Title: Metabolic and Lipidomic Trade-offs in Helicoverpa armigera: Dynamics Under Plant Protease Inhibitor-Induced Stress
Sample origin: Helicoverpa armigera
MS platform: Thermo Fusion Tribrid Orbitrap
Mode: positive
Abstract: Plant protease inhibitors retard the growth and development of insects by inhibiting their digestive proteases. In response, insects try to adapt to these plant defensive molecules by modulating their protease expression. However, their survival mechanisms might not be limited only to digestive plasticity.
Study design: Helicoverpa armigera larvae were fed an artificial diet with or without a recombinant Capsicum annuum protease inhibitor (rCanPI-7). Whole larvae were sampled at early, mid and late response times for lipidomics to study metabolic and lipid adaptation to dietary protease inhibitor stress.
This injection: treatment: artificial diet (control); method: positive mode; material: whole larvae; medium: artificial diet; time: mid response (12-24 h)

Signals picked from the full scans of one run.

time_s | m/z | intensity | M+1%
464 | 551.298 | 9.6e4 | -
464 | 597.269 | 8.1e4 | 35
464 | 573.280 | 7.7e4 | 32
464 | 661.511 | 7.5e4 | 45
464 | 776.540 | 6.4e4 | 39
464 | 442.332 | 6.3e4 | 32
464 | 879.246 | 3.9e4 | 51
464 | 568.324 | 3.5e4 | -
464 | 733.243 | 3.4e4 | -
466 | 295.261 | 1.2e5 | 23
466 | 743.272 | 1.0e5 | 44
466 | 811.259 | 6.1e4 | -
466 | 772.508 | 6.1e4 | 45
466 | 312.287 | 5.8e4 | -
466 | 665.256 | 5.1e4 | 35
466 | 497.501 | 4.5e4 | 39
466 | 512.392 | 4.0e4 | -
466 | 565.385 | 3.7e4 | -
468 | 705.537 | 6.6e5 | 47
468 | 687.526 | 4.9e5 | 44
468 | 263.235 | 1.1e5 | 22
468 | 530.348 | 5.9e4 | -
468 | 540.423 | 4.5e4 | -
468 | 449.360 | 3.8e4 | -
470 | 437.444 | 3.1e5 | 31
470 | 496.373 | 1.6e5 | 24
470 | 836.536 | 6.2e4 | 52
471 | 814.554 | 9.1e5 | 49
471 | 371.313 | 7.3e5 | 23
471 | 470.454 | 3.6e5 | 32
471 | 616.526 | 2.0e5 | 51
471 | 448.376 | 1.1e5 | -
471 | 259.189 | 6.1e4 | -
471 | 453.331 | 3.7e4 | -
471 | 756.514 | 3.4e4 | 49
473 | 393.295 | 4.3e5 | 28
473 | 738.502 | 7.6e4 | -
473 | 409.269 | 3.6e4 | -
473 | 416.371 | 3.6e4 | -
475 | 950.629 | 4.3e5 | 62
475 | 792.570 | 3.2e5 | 49
475 | 828.476 | 1.2e5 | 52
475 | 966.625 | 6.7e4 | 68
475 | 472.433 | 6.4e4 | -
475 | 750.524 | 4.4e4 | -
475 | 439.336 | 3.9e4 | -
477 | 955.585 | 2.7e5 | 60
477 | 567.377 | 1.7e5 | 33
477 | 754.497 | 9.7e4 | 53
477 | 971.557 | 9.3e4 | 64
477 | 545.395 | 6.3e4 | 35
477 | 818.527 | 6.2e4 | 59
477 | 354.334 | 4.1e4 | -
479 | 368.423 | 2.2e5 | 27
480 | 437.321 | 2.0e5 | 28
480 | 820.542 | 9.4e4 | -
480 | 659.496 | 5.2e4 | -
482 | 818.586 | 5.0e5 | 48
482 | 451.496 | 2.6e5 | 31
482 | 633.480 | 6.4e4 | 50
482 | 579.495 | 4.8e4 | 34
482 | 423.305 | 4.4e4 | -
482 | 957.565 | 3.6e4 | 62
482 | 952.609 | 3.5e4 | 52
484 | 316.319 | 5.2e4 | -
484 | 773.548 | 3.3e4 | -
486 | 770.529 | 4.1e4 | 47
490 | 428.382 | 5.9e4 | -
491 | 442.350 | 1.1e5 | 24
491 | 379.354 | 5.5e4 | 31
493 | 507.362 | 6.2e4 | -
493 | 502.407 | 3.5e4 | -
497 | 340.355 | 3.1e5 | 26
497 | 226.950 | 1.0e5 | -
499 | 577.865 | 4.4e4 | -
499 | 389.336 | 3.9e4 | -
500 | 679.521 | 6.5e5 | 36
500 | 514.535 | 4.4e5 | 19
500 | 430.911 | 3.2e5 | -
500 | 454.459 | 2.8e5 | 35
500 | 1006.655 | 2.7e5 | 72
500 | 454.495 | 2.5e5 | 25
500 | 484.436 | 2.1e5 | -
500 | 1011.611 | 2.1e5 | 76
500 | 568.424 | 2.1e5 | -
500 | 642.432 | 1.9e5 | 22
500 | 367.355 | 1.9e5 | 21
500 | 551.421 | 1.6e5 | 30
500 | 566.885 | 1.5e5 | -
500 | 569.428 | 1.5e5 | -
500 | 732.558 | 1.4e5 | -
500 | 947.497 | 1.3e5 | 45
500 | 420.882 | 1.3e5 | -
500 | 685.511 | 1.2e5 | -
500 | 1027.584 | 1.2e5 | 29
500 | 511.826 | 1.1e5 | -
500 | 969.479 | 1.0e5 | 60
500 | 634.872 | 9.3e4 | -
500 | 465.140 | 9.3e4 | -
500 | 645.493 | 8.5e4 | -
500 | 328.832 | 8.2e4 | -
500 | 770.846 | 8.0e4 | -
500 | 705.425 | 8.0e4 | -
500 | 692.831 | 7.9e4 | -
500 | 490.422 | 7.0e4 | -
500 | 429.402 | 6.5e4 | -
500 | 327.251 | 5.9e4 | -
500 | 377.324 | 5.9e4 | -
500 | 311.220 | 5.4e4 | -
500 | 503.406 | 5.3e4 | -
500 | 253.214 | 5.1e4 | -
500 | 496.469 | 5.1e4 | -
500 | 486.289 | 4.8e4 | -
500 | 376.257 | 4.7e4 | -
500 | 293.173 | 4.3e4 | -
500 | 309.203 | 4.3e4 | -
500 | 261.129 | 4.2e4 | -
500 | 640.532 | 4.2e4 | -
500 | 401.259 | 4.1e4 | -
502 | 484.439 | 2.4e5 | -
502 | 485.493 | 1.8e5 | -
502 | 556.856 | 1.0e5 | -
502 | 624.843 | 9.8e4 | -
502 | 702.859 | 7.9e4 | -
502 | 582.542 | 7.0e4 | -
502 | 760.818 | 5.4e4 | -
502 | 322.293 | 5.3e4 | -
502 | 631.488 | 3.7e4 | -
502 | 309.225 | 3.4e4 | -
504 | 498.898 | 1.2e5 | -
504 | 586.464 | 9.4e4 | 49
504 | 424.894 | 7.7e4 | -
504 | 484.520 | 5.0e4 | -
504 | 550.839 | 3.9e4 | -
504 | 480.838 | 3.5e4 | -
506 | 671.482 | 2.9e5 | 56
506 | 637.511 | 1.5e5 | -
506 | 488.868 | 9.0e4 | -
506 | 621.467 | 6.5e4 | -
506 | 635.424 | 5.7e4 | -
506 | 879.736 | 5.1e4 | 60
506 | 470.509 | 4.6e4 | -
506 | 334.301 | 4.5e4 | -
506 | 693.538 | 4.2e4 | -
506 | 422.879 | 4.1e4 | -
506 | 636.515 | 3.9e4 | -
508 | 727.519 | 6.3e5 | 45
508 | 637.438 | 6.0e5 | 39
508 | 613.439 | 3.7e5 | 40
508 | 729.536 | 3.1e5 | 62
508 | 608.485 | 3.1e5 | 40
508 | 593.474 | 2.9e5 | 41
508 | 701.504 | 2.7e5 | 44
508 | 749.500 | 2.6e5 | -
508 | 804.547 | 2.6e5 | 59
508 | 638.532 | 2.4e5 | -
508 | 780.548 | 2.0e5 | 60
508 | 820.542 | 1.8e5 | 53
508 | 737.513 | 1.7e5 | -
508 | 631.430 | 1.7e5 | -
508 | 751.517 | 1.3e5 | -
508 | 460.413 | 1.3e5 | 33
508 | 840.568 | 1.1e5 | -
508 | 990.917 | 8.2e4 | -
508 | 633.466 | 7.3e4 | -
508 | 606.469 | 6.8e4 | -
508 | 484.425 | 6.1e4 | -
508 | 577.441 | 6.0e4 | -
508 | 776.539 | 4.3e4 | -
508 | 788.539 | 3.8e4 | -
509 | 575.464 | 8.0e5 | 42
509 | 763.529 | 7.2e5 | 48
509 | 758.572 | 6.3e5 | 36
509 | 591.456 | 6.3e5 | 37
509 | 703.520 | 5.6e5 | 37
509 | 666.526 | 4.9e5 | 44
509 | 937.575 | 3.9e5 | 69
509 | 790.555 | 3.8e5 | 54
509 | 597.445 | 3.7e5 | 31
509 | 485.451 | 2.9e5 | -
509 | 822.558 | 2.8e5 | 53
509 | 745.518 | 2.6e5 | 55
509 | 820.602 | 2.4e5 | 67
509 | 595.490 | 1.8e5 | 36
509 | 725.502 | 1.8e5 | -
509 | 812.537 | 1.7e5 | 31
509 | 794.586 | 1.7e5 | 42
509 | 838.552 | 1.4e5 | 53
509 | 915.593 | 1.3e5 | 65
509 | 485.439 | 1.3e5 | -
509 | 589.440 | 1.3e5 | 33
509 | 740.563 | 1.2e5 | -
509 | 311.183 | 1.1e5 | -
509 | 741.566 | 1.1e5 | -
509 | 834.581 | 1.1e5 | -
509 | 633.480 | 9.8e4 | -
509 | 365.103 | 9.6e4 | -
509 | 758.529 | 8.5e4 | -
509 | 756.549 | 8.5e4 | -
509 | 741.546 | 8.5e4 | -
509 | 573.447 | 8.1e4 | -
509 | 678.562 | 7.2e4 | -
509 | 700.486 | 6.9e4 | -
509 | 333.165 | 6.3e4 | -
509 | 313.235 | 6.2e4 | -
509 | 558.457 | 5.6e4 | -
509 | 628.511 | 4.8e4 | -
509 | 652.511 | 4.6e4 | -
509 | 291.193 | 4.6e4 | -
509 | 902.809 | 4.1e4 | -
509 | 425.375 | 4.0e4 | -
509 | 992.464 | 3.5e4 | -
509 | 283.173 | 3.5e4 | -
509 | 607.489 | 3.4e4 | -
511 | 681.537 | 5.0e5 | 48
511 | 663.527 | 3.8e5 | 41
511 | 633.505 | 2.2e5 | -
511 | 647.496 | 1.5e5 | 40
511 | 469.507 | 1.4e5 | -
511 | 876.796 | 1.3e5 | 45
511 | 384.381 | 1.0e5 | -
511 | 487.648 | 9.1e4 | -
511 | 622.500 | 8.9e4 | -
511 | 352.895 | 7.1e4 | -
511 | 900.797 | 6.6e4 | 60
511 | 533.839 | 5.7e4 | -
511 | 850.780 | 4.7e4 | -
511 | 833.555 | 3.9e4 | -
511 | 664.511 | 3.8e4 | -
511 | 275.199 | 3.7e4 | -
511 | 256.262 | 3.3e4 | -
513 | 312.324 | 2.0e5 | 21
513 | 874.781 | 1.6e5 | 64
513 | 338.349 | 1.2e5 | -
513 | 649.657 | 8.4e4 | -
513 | 774.524 | 7.1e4 | -
513 | 872.766 | 7.0e4 | 58
513 | 558.265 | 6.2e4 | -
513 | 898.780 | 5.7e4 | -
513 | 907.504 | 4.7e4 | -
513 | 615.483 | 4.4e4 | -
513 | 306.850 | 3.6e4 | -
515 | 321.313 | 3.5e5 | 28
515 | 484.514 | 8.7e4 | -
515 | 484.419 | 6.0e4 | -
515 | 422.292 | 5.4e4 | -
515 | 282.277 | 5.1e4 | -
515 | 811.542 | 4.7e4 | -
515 | 991.460 | 4.3e4 | -
515 | 928.533 | 3.4e4 | -
515 | 405.370 | 3.4e4 | -
517 | 962.669 | 3.1e5 | 61
517 | 586.537 | 1.4e5 | -
517 | 730.497 | 9.2e4 | 50
517 | 322.308 | 9.1e4 | -
517 | 338.327 | 9.0e4 | -
518 | 955.564 | 8.4e5 | 65
518 | 816.570 | 6.5e5 | 50
518 | 961.646 | 1.8e5 | -
518 | 934.679 | 9.8e4 | -
518 | 585.589 | 8.4e4 | 48
518 | 1007.577 | 7.8e4 | 71
518 | 296.228 | 5.7e4 | -
518 | 303.302 | 5.3e4 | -
518 | 233.657 | 5.0e4 | -
518 | 819.504 | 4.0e4 | -
518 | 427.249 | 3.7e4 | -
518 | 445.787 | 3.7e4 | -
518 | 233.661 | 3.3e4 | -
520 | 774.560 | 4.0e5 | 48
520 | 772.544 | 3.6e5 | 44
520 | 551.464 | 2.4e5 | 43
520 | 429.370 | 1.4e5 | -
520 | 657.478 | 1.4e5 | 38
520 | 670.549 | 1.1e5 | -
520 | 584.484 | 9.1e4 | 45
520 | 691.549 | 8.7e4 | -
520 | 415.144 | 7.7e4 | -
520 | 714.503 | 7.4e4 | 45
520 | 766.703 | 6.6e4 | 64
520 | 580.430 | 6.4e4 | -
520 | 393.370 | 6.3e4 | -
520 | 395.365 | 5.7e4 | -
520 | 689.471 | 5.0e4 | -
520 | 702.209 | 4.7e4 | -
520 | 278.218 | 4.5e4 | -
520 | 605.461 | 4.4e4 | -
520 | 696.573 | 3.9e4 | -
520 | 554.511 | 3.7e4 | -
522 | 874.539 | 7.1e5 | 42
522 | 766.461 | 1.7e5 | 41
522 | 431.190 | 1.2e5 | 41
522 | 857.513 | 1.1e5 | 68
522 | 879.494 | 9.1e4 | -
522 | 651.515 | 7.3e4 | -
522 | 789.529 | 6.8e4 | 52
522 | 597.484 | 5.4e4 | -
522 | 757.552 | 4.0e4 | -
522 | 834.057 | 3.7e4 | -
522 | 901.476 | 3.6e4 | -
524 | 768.508 | 5.3e5 | 57
524 | 756.513 | 3.4e5 | 42
524 | 647.508 | 2.5e5 | 40
524 | 510.485 | 2.3e5 | 37
524 | 767.516 | 6.8e4 | 77
524 | 745.503 | 6.2e4 | 92
524 | 560.868 | 3.4e4 | -
524 | 731.541 | 3.3e4 | -
526 | 661.511 | 6.7e5 | 47
526 | 409.326 | 1.1e5 | 29
526 | 442.298 | 9.4e4 | -
526 | 683.493 | 8.9e4 | 39
526 | 580.454 | 4.5e4 | -
526 | 760.545 | 4.1e4 | -
526 | 474.391 | 3.4e4 | -
528 | 454.495 | 2.3e5 | 28
528 | 790.031 | 6.5e4 | 54
528 | 723.490 | 5.9e4 | 78
528 | 806.492 | 4.4e4 | 62
528 | 812.044 | 3.6e4 | -
529 | 574.374 | 5.0e5 | 33
529 | 591.400 | 7.2e4 | -
529 | 601.311 | 6.0e4 | -
531 | 468.474 | 6.6e5 | 33
531 | 685.511 | 5.0e5 | 46
531 | 419.313 | 3.5e5 | 28
531 | 740.518 | 2.9e5 | 53
531 | 441.295 | 2.6e5 | -
531 | 405.272 | 1.7e5 | 26
531 | 596.448 | 9.5e4 | -
531 | 707.493 | 8.1e4 | 45
531 | 600.553 | 5.1e4 | -
531 | 447.344 | 4.3e4 | -
531 | 579.329 | 4.0e4 | -
531 | 760.817 | 3.8e4 | -
531 | 464.428 | 3.6e4 | -
533 | 689.542 | 7.8e5 | 40
533 | 297.277 | 1.8e5 | 19
533 | 782.492 | 1.6e5 | 44
533 | 826.533 | 1.2e5 | 63
533 | 579.495 | 9.9e4 | 49
533 | 618.542 | 9.6e4 | 33
533 | 365.375 | 6.1e4 | -
533 | 612.444 | 5.8e4 | -
533 | 265.251 | 5.2e4 | -
535 | 536.500 | 4.6e5 | 35
535 | 403.352 | 4.6e5 | 26
535 | 617.399 | 5.2e4 | -
535 | 679.463 | 4.2e4 | -
537 | 799.478 | 1.9e5 | 42
537 | 398.397 | 1.6e5 | 29
537 | 867.465 | 1.2e5 | 53
537 | 789.448 | 8.0e4 | 37
537 | 935.452 | 7.3e4 | 42
537 | 540.423 | 7.1e4 | -
537 | 701.477 | 6.6e4 | 62
537 | 425.407 | 5.7e4 | -
537 | 1003.439 | 5.2e4 | 63
537 | 657.451 | 4.0e4 | -
537 | 925.423 | 3.9e4 | -
537 | 681.425 | 3.6e4 | -
538 | 731.490 | 3.9e5 | 52
538 | 936.614 | 1.8e5 | 68
538 | 398.342 | 1.7e5 | 39
538 | 786.524 | 9.8e4 | 46
538 | 941.569 | 9.1e4 | 53
538 | 659.509 | 8.1e4 | 28
538 | 687.492 | 6.3e4 | -
538 | 426.428 | 5.9e4 | -
538 | 502.341 | 5.2e4 | -
538 | 420.402 | 4.1e4 | -
538 | 437.432 | 3.9e4 | -
538 | 549.448 | 3.4e4 | -
540 | 670.464 | 2.3e5 | 43
540 | 857.436 | 4.0e4 | -
540 | 778.555 | 3.9e4 | -
542 | 586.501 | 5.8e5 | 38
542 | 597.505 | 7.3e4 | -
542 | 429.333 | 5.3e4 | -
542 | 602.459 | 4.8e4 | -
542 | 689.518 | 4.5e4 | -
542 | 716.563 | 3.5e4 | -
544 | 752.518 | 3.7e5 | 43
544 | 820.602 | 1.9e5 | 53
544 | 760.487 | 8.4e4 | 54
544 | 488.391 | 4.8e4 | -
546 | 802.534 | 6.7e5 | 51
546 | 500.464 | 2.1e5 | 32
546 | 569.474 | 1.0e5 | 25
546 | 639.453 | 6.9e4 | -
546 | 312.163 | 5.0e4 | -
546 | 523.432 | 4.9e4 | -
546 | 824.515 | 3.5e4 | -
546 | 838.833 | 3.3e4 | -
546 | 480.511 | 3.3e4 | -
548 | 557.453 | 1.4e5 | -
548 | 592.460 | 1.3e5 | -
548 | 611.495 | 7.7e4 | -
548 | 547.516 | 7.6e4 | -
548 | 505.422 | 6.6e4 | -
